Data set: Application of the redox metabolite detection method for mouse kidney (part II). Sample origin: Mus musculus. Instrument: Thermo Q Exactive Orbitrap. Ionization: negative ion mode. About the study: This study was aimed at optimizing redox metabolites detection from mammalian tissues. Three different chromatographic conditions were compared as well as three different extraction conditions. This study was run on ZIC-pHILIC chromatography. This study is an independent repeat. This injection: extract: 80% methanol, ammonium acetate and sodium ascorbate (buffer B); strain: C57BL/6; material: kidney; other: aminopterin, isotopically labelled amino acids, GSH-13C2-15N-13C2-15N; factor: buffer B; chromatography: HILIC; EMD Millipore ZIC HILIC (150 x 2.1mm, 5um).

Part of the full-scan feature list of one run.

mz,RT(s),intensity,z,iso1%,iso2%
156.914,1236,1.5e5,-,-,-
232.905,1236,8.4e4,-,-,-
254.872,1236,6.3e4,-,-,-
374.774,1237,3.1e5,1,7,43
216.916,1237,2.3e5,-,-,-
74.968,1237,1.5e5,-,-,-
338.816,1237,1.3e5,-,-,-
438.772,1237,5.9e4,-,-,-
95.986,1237,4.8e4,-,-,-
596.669,1239,1.0e5,1,18,-
336.818,1239,3.7e5,-,-,-
512.685,1239,1.3e5,-,-,-
432.738,1239,7.2e4,-,-,-
194.949,1239,7.1e4,-,-,-
620.650,1239,6.3e4,1,23,37
514.684,1239,5.8e4,-,-,-
538.701,1239,5.3e4,-,-,-
498.710,1240,9.8e4,-,-,-
117.955,1240,9.4e4,-,-,-
117.963,1240,9.2e4,-,-,-
618.652,1240,8.8e4,-,-,-
474.731,1240,7.1e4,-,-,-
634.626,1240,7.0e4,-,-,-
237.864,1240,5.8e4,-,-,-
430.740,1242,1.3e5,-,-,-
416.764,1242,1.1e5,-,-,-
314.851,1242,1.0e5,-,-,-
298.862,1242,8.1e4,-,-,-
380.823,1242,6.4e4,-,-,-
392.775,1243,5.5e4,-,-,-
360.798,1243,1.7e5,-,-,-
294.826,1243,1.4e5,-,-,-
200.903,1243,1.0e5,-,-,-
552.677,1243,5.6e4,-,-,-
396.797,1243,5.3e4,-,-,-
598.666,1243,5.1e4,-,-,-
162.940,1245,4.9e4,-,-,-
106.041,1254,8.7e4,-,-,-
